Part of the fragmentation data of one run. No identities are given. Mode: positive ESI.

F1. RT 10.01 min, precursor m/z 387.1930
| m/z | rel. int. |
|---|---|
| 385.250 | 100 |
| 385.296 | 61 |
| 341.196 | 30 |
| 342.195 | 23 |
| 338.358 | 17 |
| 216.910 | 15 |
| 223.933 | 15 |
| 257.178 | 15 |
| 321.087 | 14 |
| 296.362 | 13 |
| 151.121 | 13 |
| 148.934 | 12 |
| 289.133 | 12 |
| 278.074 | 11 |
| 385.344 | 11 |
| 133.972 | 11 |
| 190.051 | 10 |
| 133.088 | 10 |

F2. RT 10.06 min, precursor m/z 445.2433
| m/z | rel. int. |
|---|---|
| 445.241 | 100 |
| 399.249 | 27 |
| 443.338 | 25 |
| 400.252 | 15 |
| 443.269 | 13 |
| 443.194 | 9 |
| 330.959 | 8 |
| 175.040 | 7 |
| 377.242 | 7 |
| 280.951 | 6 |
| 139.146 | 6 |
| 199.076 | 6 |
| 299.134 | 6 |
| 125.003 | 5 |
| 154.061 | 5 |
| 123.042 | 5 |
| 219.096 | 5 |
| 341.200 | 5 |

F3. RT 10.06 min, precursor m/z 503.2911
| m/z | rel. int. |
|---|---|
| 503.284 | 100 |
| 501.337 | 31 |
| 501.383 | 15 |
| 457.278 | 11 |
| 437.183 | 10 |
| 457.242 | 8 |
| 450.311 | 7 |
| 300.165 | 6 |
| 445.243 | 6 |
| 269.002 | 6 |
| 103.073 | 6 |
| 117.087 | 6 |
| 197.084 | 5 |
| 462.992 | 5 |
| 473.197 | 5 |
| 105.067 | 5 |
| 317.168 | 5 |
| 80.947 | 5 |

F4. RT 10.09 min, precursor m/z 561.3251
| m/z | rel. int. |
|---|---|
| 561.323 | 100 |
| 559.379 | 73 |
| 559.517 | 34 |
| 559.428 | 10 |
| 226.956 | 7 |
| 282.273 | 6 |
| 159.001 | 6 |
| 558.565 | 6 |
| 87.040 | 6 |
| 286.973 | 6 |
| 558.367 | 5 |
| 423.278 | 5 |
| 239.984 | 5 |
| 193.162 | 4 |
| 457.266 | 4 |
| 471.322 | 4 |
| 393.362 | 4 |
| 558.519 | 4 |

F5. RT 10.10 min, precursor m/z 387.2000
| m/z | rel. int. |
|---|---|
| 387.200 | 100 |
| 385.257 | 36 |
| 341.193 | 17 |
| 385.293 | 16 |
| 385.422 | 4 |
| 160.087 | 4 |
| 161.017 | 4 |
| 80.948 | 4 |
| 192.854 | 4 |
| 240.990 | 3 |
| 340.854 | 3 |
| 284.154 | 3 |
| 270.978 | 3 |
| 368.363 | 2 |

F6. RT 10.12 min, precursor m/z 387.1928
| m/z | rel. int. |
|---|---|
| 387.198 | 100 |
| 385.256 | 41 |
| 341.199 | 15 |
| 216.922 | 5 |
| 385.185 | 5 |
| 356.234 | 5 |
| 174.066 | 4 |
| 327.016 | 3 |
| 80.952 | 3 |
| 155.110 | 3 |
| 89.061 | 3 |
| 315.163 | 3 |
| 340.019 | 3 |
| 318.995 | 3 |
| 304.987 | 2 |
| 313.137 | 2 |
| 306.987 | 2 |
| 342.196 | 2 |

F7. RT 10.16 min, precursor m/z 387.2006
| m/z | rel. int. |
|---|---|
| 387.201 | 100 |
| 385.259 | 27 |
| 216.927 | 9 |
| 218.919 | 8 |
| 341.196 | 7 |
| 330.901 | 5 |
| 366.249 | 5 |
| 251.204 | 4 |
| 385.381 | 4 |
| 220.944 | 4 |
| 321.162 | 4 |
| 371.228 | 2 |

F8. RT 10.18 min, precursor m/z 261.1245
| m/z | rel. int. |
|---|---|
| 238.916 | 100 |
| 228.010 | 97 |
| 164.106 | 88 |
| 255.218 | 76 |
| 161.060 | 71 |
| 165.088 | 71 |
| 192.970 | 71 |
| 245.105 | 71 |
| 185.120 | 65 |
| 230.901 | 56 |

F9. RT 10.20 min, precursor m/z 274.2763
| m/z | rel. int. |
|---|---|
| 274.274 | 100 |
| 204.985 | 11 |
| 231.125 | 7 |
| 272.240 | 5 |
| 87.093 | 5 |
| 149.992 | 4 |
| 158.949 | 4 |
| 88.077 | 4 |
| 135.047 | 3 |
| 229.073 | 3 |
| 147.002 | 3 |
| 231.174 | 3 |

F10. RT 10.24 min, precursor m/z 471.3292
| m/z | rel. int. |
|---|---|
| 471.331 | 100 |
| 469.313 | 7 |
| 172.982 | 6 |
| 391.292 | 6 |
| 355.187 | 5 |
| 468.264 | 5 |
| 80.949 | 4 |
| 196.965 | 4 |
| 246.875 | 4 |
| 175.115 | 4 |
| 335.194 | 4 |
| 357.142 | 4 |
| 138.904 | 4 |
| 143.030 | 4 |
| 190.987 | 4 |
| 257.208 | 4 |
| 413.226 | 3 |
| 404.974 | 3 |

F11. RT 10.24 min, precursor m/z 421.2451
| m/z | rel. int. |
|---|---|
| 321.145 | 100 |
| 146.981 | 90 |
| 221.055 | 39 |
| 322.148 | 11 |
| 203.045 | 9 |
| 141.088 | 9 |
| 363.177 | 8 |
| 195.117 | 8 |
| 315.143 | 8 |
| 323.153 | 6 |
| 293.133 | 6 |
| 120.972 | 6 |
| 80.020 | 5 |
| 216.964 | 5 |
| 85.103 | 5 |
| 147.975 | 5 |
| 317.130 | 5 |
| 217.005 | 5 |

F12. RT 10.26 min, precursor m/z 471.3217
| m/z | rel. int. |
|---|---|
| 80.948 | 100 |
| 469.366 | 88 |
| 210.107 | 85 |
| 469.285 | 81 |
| 469.400 | 79 |
| 453.201 | 73 |
| 307.081 | 54 |
| 432.981 | 52 |
| 401.006 | 50 |
| 410.737 | 50 |
| 218.922 | 44 |
| 171.132 | 42 |
| 430.986 | 42 |
| 162.996 | 40 |
| 469.038 | 40 |
| 469.215 | 40 |
| 427.256 | 38 |

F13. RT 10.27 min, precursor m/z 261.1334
| m/z | rel. int. |
|---|---|
| 261.131 | 100 |
| 203.028 | 13 |
| 192.873 | 11 |
| 192.989 | 9 |
| 230.140 | 8 |
| 233.910 | 7 |
| 135.082 | 6 |
| 235.087 | 6 |
| 242.132 | 6 |
| 235.050 | 6 |
| 90.976 | 6 |

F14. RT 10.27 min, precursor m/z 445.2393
| m/z | rel. int. |
|---|---|
| 445.241 | 100 |
| 443.340 | 22 |
| 399.254 | 20 |
| 443.293 | 12 |
| 443.170 | 8 |
| 299.156 | 7 |
| 377.228 | 5 |
| 90.972 | 5 |
| 400.243 | 5 |
| 153.093 | 5 |
| 158.072 | 5 |
| 178.115 | 4 |
| 411.348 | 4 |
| 252.879 | 4 |
| 338.946 | 4 |
| 244.846 | 4 |
| 340.985 | 3 |
| 404.970 | 3 |

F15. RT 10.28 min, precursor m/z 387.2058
| m/z | rel. int. |
|---|---|
| 387.200 | 100 |
| 385.249 | 18 |
| 385.292 | 17 |
| 80.947 | 7 |
| 341.184 | 7 |
| 384.986 | 6 |
| 261.027 | 6 |
| 317.169 | 5 |
| 162.997 | 5 |
| 207.141 | 5 |
| 189.053 | 4 |
| 283.155 | 4 |
| 321.244 | 4 |
| 353.107 | 3 |
| 317.227 | 3 |
| 339.216 | 3 |
| 340.953 | 2 |

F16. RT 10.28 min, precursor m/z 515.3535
| m/z | rel. int. |
|---|---|
| 515.354 | 100 |
| 90.977 | 10 |
| 513.516 | 7 |
| 283.260 | 7 |
| 513.352 | 6 |
| 503.313 | 6 |
| 82.942 | 6 |
| 411.271 | 6 |
| 330.108 | 6 |
| 512.523 | 5 |
| 108.072 | 5 |
| 513.309 | 5 |
| 208.909 | 5 |
| 326.962 | 5 |
| 321.237 | 4 |
| 359.210 | 4 |
| 434.973 | 4 |
| 103.077 | 4 |

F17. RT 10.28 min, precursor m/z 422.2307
| m/z | rel. int. |
|---|---|
| 422.237 | 100 |
| 321.142 | 77 |
| 146.982 | 42 |
| 221.058 | 27 |
| 322.151 | 17 |
| 203.046 | 13 |
| 141.086 | 8 |
| 216.921 | 7 |
| 222.063 | 6 |
| 382.168 | 6 |
| 147.983 | 5 |
| 363.017 | 4 |
| 420.469 | 4 |
| 363.191 | 4 |
| 323.154 | 4 |
| 382.061 | 4 |
| 415.088 | 4 |
| 131.084 | 4 |

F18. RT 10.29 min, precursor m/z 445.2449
| m/z | rel. int. |
|---|---|
| 445.243 | 100 |
| 443.330 | 40 |
| 443.293 | 21 |
| 399.262 | 8 |
| 216.921 | 7 |
| 299.163 | 7 |
| 181.127 | 7 |
| 300.177 | 5 |
| 276.869 | 5 |
| 366.955 | 5 |
| 209.118 | 4 |
| 284.974 | 4 |
| 309.948 | 4 |
| 172.986 | 4 |
| 373.229 | 4 |
| 427.224 | 4 |
| 140.039 | 4 |
| 307.841 | 4 |

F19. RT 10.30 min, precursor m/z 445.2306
| m/z | rel. int. |
|---|---|
| 443.337 | 100 |
| 399.238 | 81 |
| 443.301 | 78 |
| 299.164 | 27 |
| 204.232 | 26 |
| 400.246 | 26 |
| 410.104 | 26 |
| 79.022 | 22 |
| 206.888 | 18 |
| 87.978 | 17 |
| 101.091 | 16 |
| 225.078 | 16 |
| 241.081 | 16 |
| 327.165 | 16 |
| 400.472 | 16 |
| 401.229 | 16 |
| 443.228 | 16 |
| 341.227 | 16 |

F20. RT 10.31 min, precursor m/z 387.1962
| m/z | rel. int. |
|---|---|
| 387.197 | 100 |
| 385.261 | 11 |
| 283.153 | 7 |
| 341.191 | 7 |
| 216.929 | 7 |
| 321.245 | 5 |
| 270.973 | 4 |
| 304.988 | 4 |
| 117.040 | 3 |
| 253.999 | 3 |
| 298.048 | 3 |
| 80.950 | 3 |
| 385.367 | 3 |
| 339.336 | 3 |
| 176.988 | 2 |
| 330.973 | 2 |
| 384.278 | 2 |
| 218.923 | 2 |

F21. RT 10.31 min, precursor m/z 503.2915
| m/z | rel. int. |
|---|---|
| 457.272 | 100 |
| 437.199 | 82 |
| 501.332 | 59 |
| 101.070 | 55 |
| 173.994 | 49 |
| 298.978 | 49 |
| 249.115 | 47 |
| 322.132 | 39 |
| 102.129 | 36 |
| 175.039 | 33 |
| 358.961 | 32 |
| 160.970 | 29 |
| 300.173 | 29 |
| 359.199 | 29 |
| 102.071 | 28 |
| 342.195 | 28 |
| 415.102 | 28 |
| 417.014 | 27 |

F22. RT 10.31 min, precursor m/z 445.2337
| m/z | rel. int. |
|---|---|
| 445.240 | 100 |
| 443.333 | 17 |
| 443.294 | 15 |
| 399.237 | 12 |
| 158.965 | 8 |
| 330.979 | 7 |
| 341.198 | 6 |
| 442.322 | 6 |
| 299.152 | 6 |
| 442.348 | 6 |
| 399.275 | 5 |
| 183.959 | 5 |
| 140.972 | 4 |
| 207.125 | 4 |
| 376.062 | 4 |
| 394.924 | 4 |
| 207.902 | 4 |
| 307.100 | 4 |

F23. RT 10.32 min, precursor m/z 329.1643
| m/z | rel. int. |
|---|---|
| 327.387 | 100 |
| 90.978 | 84 |
| 158.962 | 70 |
| 327.145 | 48 |
| 281.898 | 47 |
| 263.896 | 38 |
| 271.157 | 33 |
| 124.086 | 28 |
| 126.022 | 28 |
| 162.907 | 27 |
| 186.221 | 27 |
| 283.155 | 26 |
| 147.074 | 24 |
| 159.968 | 23 |
| 190.886 | 20 |
| 327.207 | 20 |
| 240.910 | 19 |
| 312.298 | 18 |

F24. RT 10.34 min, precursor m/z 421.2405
| m/z | rel. int. |
|---|---|
| 321.143 | 100 |
| 146.980 | 36 |
| 221.056 | 35 |
| 203.044 | 23 |
| 322.149 | 14 |
| 377.340 | 9 |
| 195.119 | 8 |
| 364.183 | 8 |
| 223.114 | 7 |
| 331.993 | 7 |
| 419.277 | 6 |
| 82.947 | 5 |
| 216.921 | 5 |
| 274.795 | 5 |
| 217.080 | 5 |
| 391.197 | 5 |
| 218.912 | 5 |
| 382.756 | 5 |

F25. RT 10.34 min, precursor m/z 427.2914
| m/z | rel. int. |
|---|---|
| 90.978 | 100 |
| 235.088 | 44 |
| 131.032 | 39 |
| 131.010 | 36 |
| 107.968 | 34 |
| 121.100 | 34 |
| 128.952 | 34 |
| 220.955 | 34 |
| 267.150 | 34 |
| 425.326 | 34 |
| 158.960 | 31 |
| 249.170 | 31 |
| 254.981 | 31 |
| 340.966 | 31 |
| 425.272 | 31 |
| 140.972 | 29 |
| 254.127 | 27 |
| 241.154 | 26 |

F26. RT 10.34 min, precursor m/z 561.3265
| m/z | rel. int. |
|---|---|
| 559.381 | 100 |
| 561.327 | 83 |
| 559.520 | 41 |
| 457.281 | 12 |
| 90.977 | 9 |
| 515.319 | 7 |
| 282.273 | 6 |
| 283.282 | 5 |
| 242.286 | 5 |
| 117.089 | 4 |
| 379.164 | 4 |
| 221.133 | 4 |
| 206.965 | 4 |
| 213.125 | 4 |
| 315.173 | 4 |
| 195.056 | 4 |
| 220.931 | 4 |
| 310.311 | 4 |

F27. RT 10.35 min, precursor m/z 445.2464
| m/z | rel. int. |
|---|---|
| 445.241 | 100 |
| 443.333 | 30 |
| 443.305 | 29 |
| 399.245 | 12 |
| 299.157 | 7 |
| 363.950 | 7 |
| 384.228 | 6 |
| 294.844 | 5 |
| 107.969 | 5 |
| 401.207 | 5 |
| 298.202 | 5 |
| 249.194 | 4 |
| 206.894 | 4 |
| 101.095 | 4 |
| 199.066 | 4 |
| 150.934 | 4 |
| 357.197 | 4 |
| 277.159 | 4 |

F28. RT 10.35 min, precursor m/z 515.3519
| m/z | rel. int. |
|---|---|
| 515.356 | 100 |
| 218.921 | 5 |
| 371.175 | 4 |
| 346.902 | 4 |
| 158.967 | 3 |
| 472.996 | 3 |
| 133.081 | 3 |
| 245.110 | 3 |
| 125.132 | 3 |
| 494.816 | 3 |
| 283.057 | 3 |
| 157.118 | 3 |
| 381.196 | 3 |
| 323.185 | 3 |
| 201.863 | 2 |
| 283.177 | 2 |
| 349.185 | 2 |
| 512.791 | 2 |

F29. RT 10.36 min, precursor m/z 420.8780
| m/z | rel. int. |
|---|---|
| 321.146 | 100 |
| 221.054 | 89 |
| 146.981 | 56 |
| 322.145 | 35 |
| 161.017 | 11 |
| 419.176 | 10 |
| 165.000 | 9 |
| 277.125 | 8 |
| 217.085 | 8 |
| 158.964 | 7 |
| 248.068 | 7 |
| 419.225 | 7 |
| 141.082 | 7 |
| 341.134 | 7 |
| 352.809 | 6 |
| 304.979 | 6 |
| 310.127 | 6 |
| 353.261 | 6 |

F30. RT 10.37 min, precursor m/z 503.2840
| m/z | rel. int. |
|---|---|
| 503.285 | 100 |
| 501.330 | 17 |
| 457.280 | 17 |
| 501.380 | 8 |
| 399.228 | 6 |
| 437.293 | 5 |
| 233.046 | 5 |
| 437.211 | 5 |
| 298.978 | 4 |
| 320.983 | 4 |
| 312.300 | 4 |
| 337.191 | 4 |
| 464.972 | 4 |
| 365.021 | 4 |
| 217.024 | 4 |
| 335.093 | 4 |
| 471.324 | 4 |
| 445.238 | 4 |

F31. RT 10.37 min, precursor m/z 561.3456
| m/z | rel. int. |
|---|---|
| 559.382 | 100 |
| 559.514 | 61 |
| 515.312 | 14 |
| 226.950 | 10 |
| 87.045 | 8 |
| 366.966 | 8 |
| 282.277 | 7 |
| 515.408 | 7 |
| 558.532 | 7 |
| 221.031 | 7 |
| 451.004 | 6 |
| 544.894 | 6 |
| 558.783 | 6 |
| 158.964 | 6 |
| 381.003 | 6 |
| 493.522 | 6 |
| 516.286 | 6 |
| 559.776 | 6 |

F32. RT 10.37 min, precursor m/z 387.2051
| m/z | rel. int. |
|---|---|
| 387.200 | 100 |
| 385.257 | 33 |
| 385.290 | 27 |
| 255.073 | 8 |
| 256.144 | 7 |
| 283.151 | 6 |
| 222.931 | 5 |
| 318.106 | 5 |
| 177.093 | 5 |
| 385.209 | 5 |
| 285.170 | 5 |
| 342.190 | 5 |
| 385.114 | 5 |
| 112.117 | 4 |
| 340.360 | 4 |
| 384.974 | 4 |
| 123.080 | 4 |
| 216.926 | 4 |

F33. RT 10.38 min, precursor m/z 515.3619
| m/z | rel. int. |
|---|---|
| 515.358 | 100 |
| 439.305 | 8 |
| 411.281 | 6 |
| 513.522 | 6 |
| 333.071 | 6 |
| 249.026 | 5 |
| 103.010 | 5 |
| 256.265 | 5 |
| 351.007 | 5 |
| 446.984 | 5 |
| 218.953 | 5 |
| 513.411 | 5 |
| 467.136 | 4 |
| 115.082 | 4 |
| 266.993 | 4 |
| 276.987 | 4 |
| 281.173 | 4 |
| 327.225 | 4 |

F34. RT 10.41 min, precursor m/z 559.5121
| m/z | rel. int. |
|---|---|
| 559.517 | 100 |
| 515.320 | 25 |
| 421.236 | 12 |
| 476.994 | 8 |
| 457.279 | 8 |
| 328.865 | 7 |
| 557.409 | 7 |
| 87.049 | 6 |
| 203.781 | 6 |
| 308.223 | 6 |
| 164.927 | 5 |
| 516.331 | 5 |
| 366.187 | 5 |
| 144.118 | 5 |
| 270.975 | 5 |
| 393.079 | 5 |
| 511.011 | 5 |
| 556.360 | 5 |

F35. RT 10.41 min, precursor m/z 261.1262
| m/z | rel. int. |
|---|---|
| 90.976 | 100 |
| 259.117 | 58 |
| 205.074 | 42 |
| 120.081 | 38 |
| 185.130 | 35 |
| 234.061 | 34 |
| 139.063 | 32 |
| 175.040 | 31 |
| 163.975 | 29 |

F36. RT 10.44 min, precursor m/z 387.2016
| m/z | rel. int. |
|---|---|
| 387.202 | 100 |
| 385.254 | 47 |
| 283.149 | 13 |
| 385.296 | 9 |
| 385.373 | 8 |
| 342.196 | 7 |
| 119.005 | 7 |
| 341.196 | 6 |
| 206.977 | 5 |
| 349.250 | 5 |
| 385.669 | 5 |
| 148.984 | 5 |
| 267.115 | 4 |
| 385.174 | 4 |
| 90.976 | 4 |
| 111.039 | 4 |
| 317.999 | 4 |
| 227.028 | 4 |

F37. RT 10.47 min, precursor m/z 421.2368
| m/z | rel. int. |
|---|---|
| 421.233 | 100 |
| 321.145 | 21 |
| 146.984 | 9 |
| 221.055 | 6 |
| 322.145 | 4 |
| 419.271 | 2 |
| 203.044 | 2 |
| 164.993 | 2 |
| 321.106 | 1 |
| 417.690 | 1 |
| 147.986 | 1 |
| 307.194 | 1 |
| 353.271 | 1 |
| 248.073 | 1 |
| 323.142 | 1 |
| 378.998 | 1 |
| 375.263 | 1 |
| 177.106 | 1 |

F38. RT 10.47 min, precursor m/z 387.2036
| m/z | rel. int. |
|---|---|
| 385.259 | 100 |
| 385.299 | 90 |
| 341.194 | 77 |
| 342.340 | 29 |
| 372.237 | 26 |
| 343.208 | 24 |
| 82.942 | 22 |
| 300.968 | 22 |
| 330.167 | 19 |
| 255.058 | 19 |
| 371.244 | 19 |
| 319.146 | 17 |
| 158.965 | 16 |
| 261.110 | 16 |
| 368.391 | 16 |
| 320.951 | 16 |
| 335.188 | 14 |
| 385.227 | 13 |

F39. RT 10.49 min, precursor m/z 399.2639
| m/z | rel. int. |
|---|---|
| 299.159 | 100 |
| 199.074 | 65 |
| 300.166 | 27 |
| 101.096 | 16 |
| 397.182 | 12 |
| 301.165 | 12 |
| 117.049 | 10 |
| 233.924 | 9 |
| 158.967 | 9 |
| 244.063 | 9 |
| 397.382 | 8 |
| 102.094 | 7 |
| 225.078 | 7 |
| 343.118 | 7 |
| 357.225 | 7 |
| 243.100 | 6 |
| 380.293 | 6 |
| 98.982 | 6 |

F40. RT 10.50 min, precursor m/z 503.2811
| m/z | rel. int. |
|---|---|
| 503.283 | 100 |
| 501.371 | 14 |
| 457.279 | 13 |
| 501.323 | 6 |
| 437.188 | 6 |
| 458.287 | 5 |
| 90.985 | 5 |
| 117.062 | 5 |
| 378.999 | 4 |
| 335.232 | 4 |
| 461.240 | 4 |
| 438.014 | 3 |
| 475.286 | 3 |
| 162.993 | 3 |
| 399.242 | 3 |
| 416.222 | 3 |
| 102.129 | 3 |
| 351.997 | 3 |

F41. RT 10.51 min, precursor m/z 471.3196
| m/z | rel. int. |
|---|---|
| 172.987 | 100 |
| 147.118 | 93 |
| 134.032 | 71 |
| 333.975 | 71 |
| 137.018 | 62 |
| 172.038 | 62 |
| 218.910 | 62 |
| 80.948 | 60 |
| 216.921 | 60 |
| 468.281 | 60 |
| 133.084 | 57 |
| 302.965 | 57 |
| 282.037 | 52 |
| 379.301 | 52 |
| 469.361 | 52 |
| 134.022 | 50 |
| 189.165 | 50 |
| 206.945 | 50 |

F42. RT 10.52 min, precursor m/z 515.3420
| m/z | rel. int. |
|---|---|
| 469.313 | 100 |
| 181.083 | 63 |
| 117.100 | 61 |
| 182.887 | 57 |
| 513.508 | 55 |
| 406.124 | 51 |
| 380.984 | 47 |
| 512.321 | 47 |
| 150.932 | 45 |
| 461.307 | 45 |
| 115.076 | 41 |
| 276.946 | 41 |
| 353.234 | 41 |
| 412.285 | 41 |
| 189.050 | 39 |
| 441.320 | 39 |
| 470.316 | 37 |
| 512.493 | 37 |

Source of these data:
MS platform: maXis
Study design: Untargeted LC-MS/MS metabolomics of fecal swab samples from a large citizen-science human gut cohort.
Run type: blank
Project: AmericanGut3K dataset
